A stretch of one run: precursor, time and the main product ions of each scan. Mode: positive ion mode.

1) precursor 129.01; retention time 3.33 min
58.10	2
59.07	3
59.93	2
70.07	1
71.96	3
73.06	2
82.97	90
83.92	3
85.05	3
86.13	4
87.04	6
87.97	51
99.01	3
101.05	8
101.93	64
108.43	100
110.92	60
111.93	87
117.30	50
120.00	17
129.04	4

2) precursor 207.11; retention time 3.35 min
72.92	6
88.97	1
97.98	3
101.38	2
119.90	5
123.02	7
131.17	11
133.11	5
138.90	4
145.13	2
146.96	5
148.79	2
151.08	11
157.12	2
161.02	12
162.93	6
164.99	26
166.05	7
170.92	5
179.13	5
180.08	3
182.88	5
187.16	2
188.94	100
190.07	2
195.30	5
207.07	33

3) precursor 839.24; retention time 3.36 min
344.08	100
381.15	22
416.28	49
422.92	3
425.22	68
434.41	45
506.30	9
510.01	16
515.24	97
596.61	66
645.26	16
677.49	36
692.55	51
749.42	77
758.28	8
799.29	10
814.76	17

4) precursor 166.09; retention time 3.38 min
110.97	4
111.92	16
119.97	20
121.06	5
122.05	17
125.06	1
125.83	10
126.89	29
133.08	1
139.91	2
140.99	5
147.57	3
149.41	1
149.97	49
150.97	100
156.25	1
159.16	4

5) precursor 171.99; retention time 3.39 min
71.94	13
74.21	1
87.93	1
88.86	100
89.97	11
100.15	1
115.99	6
125.90	61
128.12	1
130.04	2
130.94	5
143.96	2
145.04	3
153.99	5
155.00	9
172.17	11

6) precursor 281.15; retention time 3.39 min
109.05	2
113.07	2
115.99	3
121.08	2
124.76	2
133.08	3
136.02	39
165.06	8
169.00	2
182.02	100
182.93	2
199.24	3
203.29	3
205.13	2
210.22	6
210.93	1
218.13	2
222.14	2
223.28	2
228.44	3
235.14	20
239.94	8
243.01	4
245.20	6
263.13	25
264.14	29
265.11	4
281.24	2

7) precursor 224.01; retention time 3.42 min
71.89	2
83.33	2
93.09	12
105.14	2
119.96	67
120.98	18
152.10	5
161.01	3
163.93	2
164.95	60
168.22	2
174.22	1
177.10	75
177.97	86
179.19	2
181.17	3
182.36	2
182.91	100
186.28	2
188.01	3
200.20	1
200.82	3
203.62	5
205.21	8
206.07	15
206.97	21
207.97	4
211.84	4

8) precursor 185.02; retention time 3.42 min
102.08	1
111.04	2
123.01	2
125.00	6
129.19	2
139.13	6
139.96	1
140.89	30
141.95	3
142.94	4
143.88	100
149.04	9
152.94	2
154.97	2
157.09	4
164.03	3
167.02	55
167.97	11
184.98	1

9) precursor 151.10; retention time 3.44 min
62.96	4
86.85	1
88.91	100
94.89	1
106.96	11
109.93	17
123.25	1
130.13	23
132.99	63
133.92	3
138.89	9
150.98	2

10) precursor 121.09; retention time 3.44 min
58.86	25
88.94	60
100.41	5
102.96	100
109.36	2

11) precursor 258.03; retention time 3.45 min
81.78	2
109.17	3
131.20	3
134.98	3
144.76	5
148.89	2
151.41	3
154.30	2
163.11	2
187.21	3
191.17	3
196.09	5
211.91	100
212.45	2
213.23	23
214.29	2
215.00	6
215.87	10
216.79	58
221.11	7
228.11	2
229.68	2
235.09	3
237.00	7
237.58	5
239.09	7
240.01	17
241.16	5

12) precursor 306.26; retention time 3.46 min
145.00	10
172.97	3
202.22	2
216.58	18
217.20	1
218.13	3
235.01	2
244.44	3
253.07	3
259.91	2
261.89	1
264.91	13
265.89	3
269.74	29
271.34	2
279.32	1
288.00	5
288.90	100

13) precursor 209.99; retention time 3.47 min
90.00	16
95.01	5
96.99	6
103.00	3
122.12	5
122.77	4
125.12	3
129.30	6
130.01	4
138.28	7
139.08	3
153.94	26
155.83	6
158.91	5
163.78	4
167.97	14
168.96	100
173.84	9
179.53	4
181.31	5
183.08	3
189.00	8
189.97	5
191.94	45
192.92	69
194.08	24
196.67	6
210.12	23

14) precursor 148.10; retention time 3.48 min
72.15	15
84.00	1
85.09	8
86.03	8
87.78	3
91.03	3
101.76	32
104.00	2
105.00	8
106.22	3
106.94	9
115.92	1
121.11	17
126.07	8
126.97	34
127.54	36
129.90	100
131.10	40
133.68	16
136.01	28
138.87	52
147.97	54

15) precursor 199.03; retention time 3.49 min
66.89	14
68.84	38
70.85	8
71.99	11
78.93	9
80.95	35
82.96	53
85.99	15
92.92	28
94.98	28
95.89	10
97.00	70
97.97	10
100.02	18
106.95	39
108.90	10
111.01	24
114.08	18
120.99	30
122.07	10
125.05	13
128.07	20
135.08	10
156.17	9
157.94	69
163.08	18
181.11	21
199.22	100

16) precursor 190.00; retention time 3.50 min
63.67	5
69.87	3
71.06	6
73.11	3
80.86	4
82.99	5
85.13	7
98.05	4
102.75	6
104.78	2
108.96	7
111.96	5
128.87	2
131.05	11
133.04	5
144.79	33
146.06	13
147.98	8
148.87	100
154.84	7
160.51	9
166.83	16
169.26	12
172.12	45
172.86	58
177.91	7
182.58	15
190.18	9

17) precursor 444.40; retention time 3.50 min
180.89	14
204.91	8
206.00	2
232.15	16
311.33	14
354.01	31
355.18	10
383.11	11
397.89	17
400.14	16
402.39	22
403.09	40
407.95	21
412.95	10
417.86	37
420.54	5
426.57	99
427.41	100
444.75	9

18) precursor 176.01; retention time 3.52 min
87.90	3
89.03	9
118.27	4
120.11	1
129.86	10
131.02	3
133.08	4
134.89	12
139.95	1
141.89	5
145.97	5
148.04	1
148.96	2
155.49	7
157.90	100
159.00	20
160.97	3
167.07	5

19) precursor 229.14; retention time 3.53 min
71.05	2
81.02	1
82.92	5
95.07	5
96.99	1
110.87	3
115.94	4
123.17	3
129.03	31
133.06	2
137.99	1
140.16	2
141.10	4
145.22	2
146.94	35
150.33	1
151.06	6
170.87	1
172.98	1
182.88	4
185.22	3
186.20	1
187.43	2
188.03	18
193.05	13
200.80	2
211.09	100
229.32	2

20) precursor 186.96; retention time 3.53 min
81.04	4
87.82	8
88.92	2
95.06	3
96.95	12
98.18	2
99.72	2
112.84	2
114.81	24
116.20	2
124.85	26
127.09	2
129.02	2
130.14	4
134.07	2
141.00	11
143.03	40
144.08	2
145.07	2
145.90	100
155.03	2
156.79	3
159.28	6
163.93	5
165.86	4
169.11	19
170.18	4
187.15	4

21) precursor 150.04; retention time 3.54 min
88.02	2
104.05	2
105.88	19
108.89	2
109.91	1
122.04	1
128.85	3
129.46	100
131.88	52
133.02	23
138.33	35
139.45	2
141.80	1
150.04	11

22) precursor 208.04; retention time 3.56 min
100.08	6
108.17	2
109.22	2
115.95	7
123.04	6
123.86	2
131.00	2
135.25	4
148.15	4
149.10	31
149.90	5
151.15	6
165.25	9
166.25	13
166.94	100
169.86	2
172.04	6
173.44	15
180.24	17
180.96	3
184.98	40
190.02	33
190.98	17
198.11	8
207.89	27

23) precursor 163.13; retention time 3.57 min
54.97	6
69.12	1
70.86	2
72.13	1
72.89	9
86.75	5
87.99	3
88.98	8
90.97	23
100.91	8
102.29	2
107.00	60
111.87	1
117.02	24
117.95	3
119.16	8
119.93	10
120.98	100
121.91	82
127.61	2
134.19	1
135.02	9
136.02	6
138.87	3
144.80	33
146.07	6
148.36	2
163.05	16

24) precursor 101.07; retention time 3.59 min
55.97	2
57.94	4
58.96	41
59.83	100
72.11	2
72.97	8
74.01	31
82.98	42
84.01	14
89.04	4
101.09	2

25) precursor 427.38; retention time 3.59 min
128.91	32
136.03	8
139.59	2
140.61	1
147.14	9
189.29	3
246.14	1
251.14	1
261.08	3
268.39	10
269.04	100
278.86	1
287.10	35
291.08	2
301.01	3
301.53	2
303.00	3
311.60	6
314.78	2
363.80	2
372.14	4
374.03	1
381.16	4
385.69	6
390.79	4
409.05	30
409.75	3

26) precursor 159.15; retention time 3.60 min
64.96	4
71.91	8
85.02	9
88.08	10
96.96	74
98.81	6
100.04	6
102.08	8
103.01	13
106.84	22
113.21	7
113.93	68
114.87	26
116.06	14
116.90	44
117.92	83
123.16	4
127.11	7
128.79	4
131.07	6
131.97	5
137.94	34
138.78	20
140.99	100
141.95	20
147.33	8
147.83	5
159.16	89

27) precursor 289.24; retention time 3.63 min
90.97	2
106.96	3
116.05	4
121.11	5
122.08	5
145.12	8
156.01	7
159.00	3
168.85	6
170.90	8
176.90	6
189.13	3
194.92	29
196.18	4
212.80	9
216.24	12
217.27	10
229.11	8
242.95	12
245.07	8
246.90	5
247.83	100
250.98	8
252.46	10
259.07	9
265.64	10
271.16	48
272.12	23

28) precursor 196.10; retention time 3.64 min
59.15	3
80.99	5
84.01	9
94.40	3
94.99	7
98.03	3
104.90	6
113.96	4
118.96	7
124.06	5
133.01	5
134.06	3
134.88	3
138.08	6
149.19	7
150.01	12
151.10	8
151.88	3
153.91	4
154.89	100
160.16	6
160.93	31
165.00	8
167.99	10
175.01	8
178.15	36
178.97	19
196.22	46

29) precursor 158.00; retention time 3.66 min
101.97	8
106.91	23
112.01	1
114.02	4
116.85	100
130.98	1
137.26	2
139.21	1
140.04	3
141.10	1
157.99	39

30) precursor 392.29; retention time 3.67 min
148.93	100
149.97	75
166.85	26
168.06	16
260.58	2
261.12	2
261.76	9
279.01	11
280.00	40
289.16	3
292.98	4
298.89	2
346.15	1
349.93	2
350.93	5
352.18	2
354.11	3
355.91	2
383.48	4

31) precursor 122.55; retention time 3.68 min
60.04	5
78.76	7
80.88	27
87.87	8
89.05	4
89.98	20
93.96	3
95.06	19
95.95	3
101.66	81
103.80	100
104.44	7
105.16	38
110.23	13
112.98	9
117.86	4

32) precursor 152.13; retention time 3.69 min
88.89	3
89.82	10
94.96	2
96.05	14
107.94	30
109.03	1
109.95	4
111.01	32
112.05	5
116.04	1
122.14	2
124.04	10
124.90	10
130.02	2
130.57	7
131.37	35
133.94	100
135.09	46
140.45	4
150.04	2
152.00	21

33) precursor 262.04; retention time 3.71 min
121.04	2
122.75	1
125.86	3
143.08	2
144.97	3
152.19	6
167.81	3
172.33	1
174.78	4
175.78	7
204.92	8
205.42	5
216.03	3
217.21	5
218.26	8
219.07	14
220.09	43
220.88	100
226.07	7
226.91	9
229.88	3
238.84	9
243.39	25
244.04	7
245.03	8
247.15	9
252.78	7
262.14	12

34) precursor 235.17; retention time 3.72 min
100.97	2
122.95	4
145.10	1
153.04	3
162.96	3
172.84	1
179.03	100
187.07	2
189.04	9
190.14	3
190.95	2
193.02	14
193.98	47
197.38	2
198.92	3
206.94	6
211.74	4
217.09	13
218.00	2
226.62	1
229.46	3
235.18	9

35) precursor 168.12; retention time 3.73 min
83.87	1
85.89	3
98.32	2
99.18	1
106.07	1
106.85	2
108.87	3
110.85	6
112.12	13
120.26	1
122.01	6
124.00	2
124.96	1
125.95	34
126.81	54
132.99	1
140.19	2
141.09	7
149.89	81
151.04	100
155.76	5
168.00	13

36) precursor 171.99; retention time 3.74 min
71.90	15
85.91	1
88.01	2
88.95	100
90.01	8
110.89	1
116.03	5
125.85	77
126.96	2
128.02	1
129.99	2
130.86	5
143.65	2
144.17	3
145.15	2
153.92	8
154.96	12
172.14	19

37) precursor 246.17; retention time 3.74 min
74.87	1
126.79	2
149.04	2
158.96	3
166.04	1
168.10	8
169.01	24
172.06	4
173.94	1
186.20	1
188.12	1
191.22	3
200.96	1
201.49	2
202.21	1
204.91	19
211.21	1
219.00	3
228.09	23
229.12	100
246.17	12

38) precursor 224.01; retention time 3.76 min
87.87	3
99.93	2
121.03	10
124.12	2
135.07	2
138.45	2
140.92	3
144.88	2
151.95	4
164.29	2
164.92	63
167.16	4
167.98	5
177.04	100
177.97	82
180.18	8
181.04	7
182.89	90
195.99	3
196.68	2
200.97	5
202.99	3
205.18	13
206.04	19
206.97	21
208.14	7
209.14	11
224.00	17

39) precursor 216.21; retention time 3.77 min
96.03	2
104.07	4
116.00	1
121.10	5
127.80	3
128.37	4
135.80	3
147.75	1
153.14	2
155.02	7
156.08	7
157.07	5
168.37	14
169.90	43
171.18	56
171.82	8
173.91	5
174.87	100
177.08	1
187.94	6
188.72	4
191.11	2
198.09	36
199.08	33
199.61	3
206.87	12
216.20	15

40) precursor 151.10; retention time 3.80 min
62.31	1
62.92	1
84.12	1
88.89	100
95.00	5
106.92	15
108.95	5
109.87	41
123.01	5
124.03	3
127.96	2
129.29	3
129.91	38
130.42	19
132.95	64
138.68	15
139.38	7
147.99	2
151.19	5

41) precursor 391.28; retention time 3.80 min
148.90	100
150.10	90
151.04	54
166.94	22
167.90	23
196.23	8
261.32	9
262.98	20
264.86	9
278.97	4
280.06	10
281.14	61
287.97	3
302.86	12
322.25	2
322.75	2
347.09	11
351.58	1
375.20	27

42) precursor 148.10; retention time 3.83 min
87.05	4
87.90	13
102.00	26
104.06	6
105.13	3
106.12	2
107.02	14
121.05	11
126.91	5
127.69	34
129.93	100
130.83	37
136.41	21
138.87	4
148.09	56

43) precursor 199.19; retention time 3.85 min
68.99	3
78.87	3
81.04	4
82.00	4
82.96	6
83.94	6
85.90	3
93.06	4
94.12	3
95.08	2
95.99	4
98.10	10
99.94	5
108.00	3
110.88	10
112.11	5
122.04	10
126.01	2
128.01	2
143.19	2
156.80	3
157.95	100
163.05	6
164.43	3
166.99	2
181.05	29
182.04	3
199.15	73

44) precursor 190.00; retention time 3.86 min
71.87	3
81.93	3
84.94	2
89.96	2
97.28	2
99.87	2
106.80	2
117.88	6
118.97	2
128.87	2
131.00	4
134.03	2
138.20	3
144.01	20
144.85	6
145.98	18
147.14	26
148.05	9
148.87	100
162.11	16
162.99	4
166.81	12
169.56	12
171.07	7
172.16	48
173.03	63
174.95	3
190.14	14

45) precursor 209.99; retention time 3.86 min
84.97	5
103.03	3
106.12	3
106.95	8
127.09	4
149.06	10
150.18	6
150.82	3
152.84	7
154.16	21
161.14	6
163.09	6
165.16	13
166.12	4
167.74	12
168.30	5
168.89	100
170.08	3
173.11	4
173.92	3
183.28	6
187.06	12
189.66	6
191.44	3
191.97	20
192.96	51
194.14	24
210.28	15

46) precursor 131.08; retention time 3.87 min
71.98	2
72.95	2
73.92	8
84.93	74
86.02	3
86.96	26
88.04	5
89.88	100
94.99	1
96.07	2
101.10	8
101.93	2
102.89	1
108.95	1
109.91	14
110.55	4
112.92	77
113.92	95
118.34	1
118.91	4
119.43	2
131.06	58

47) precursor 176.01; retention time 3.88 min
57.05	1
73.73	2
74.90	2
88.02	4
88.98	7
90.03	2
99.20	1
101.30	7
103.91	4
116.01	5
118.03	1
119.94	1
122.91	3
129.98	39
131.08	5
131.97	4
133.98	11
134.78	13
140.01	4
142.30	1
143.92	2
146.02	3
148.04	4
149.10	10
155.51	8
157.99	100
159.09	34
176.18	7

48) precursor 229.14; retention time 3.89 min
69.99	7
83.01	3
104.85	2
108.98	2
110.98	9
115.93	8
124.89	1
128.97	19
141.01	5
146.91	41
150.92	1
159.04	2
165.43	1
170.99	1
172.98	1
183.01	7
185.37	1
186.98	8
187.93	7
193.07	9
211.01	100
212.10	3
229.06	7

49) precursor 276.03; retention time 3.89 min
107.08	6
134.19	2
167.03	3
167.96	4
213.01	2
217.21	2
218.13	1
223.51	3
234.82	100
237.86	11
240.19	3
241.17	4
252.55	2
258.17	22
258.87	5

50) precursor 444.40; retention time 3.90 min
131.13	6
147.28	8
166.13	6
185.96	10
222.63	5
229.00	10
244.29	10
253.22	10
262.73	16
308.00	12
330.90	20
358.75	2
390.92	79
398.03	9
399.20	72
402.73	28
407.61	13
415.67	16
426.94	100
427.45	75
434.72	33
436.23	32

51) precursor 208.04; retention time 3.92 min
98.28	2
107.06	5
125.14	1
134.87	1
136.40	7
147.11	7
148.20	2
149.10	10
150.05	5
152.11	4
163.20	14
164.18	8
164.94	7
165.95	4
166.90	100
168.26	8
172.38	2
173.17	4
179.98	11
181.13	3
183.78	2
186.97	8
188.04	3
188.91	10
189.96	49
191.06	13
208.05	15

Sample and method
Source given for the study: sea water
Mass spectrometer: TSQ Vantage (Thermo Scientific)
Material: surface seawater
Setting: coastal bay, surface water
Method: reverse phase LC, TSQ Vantage SRM, ESI
Project: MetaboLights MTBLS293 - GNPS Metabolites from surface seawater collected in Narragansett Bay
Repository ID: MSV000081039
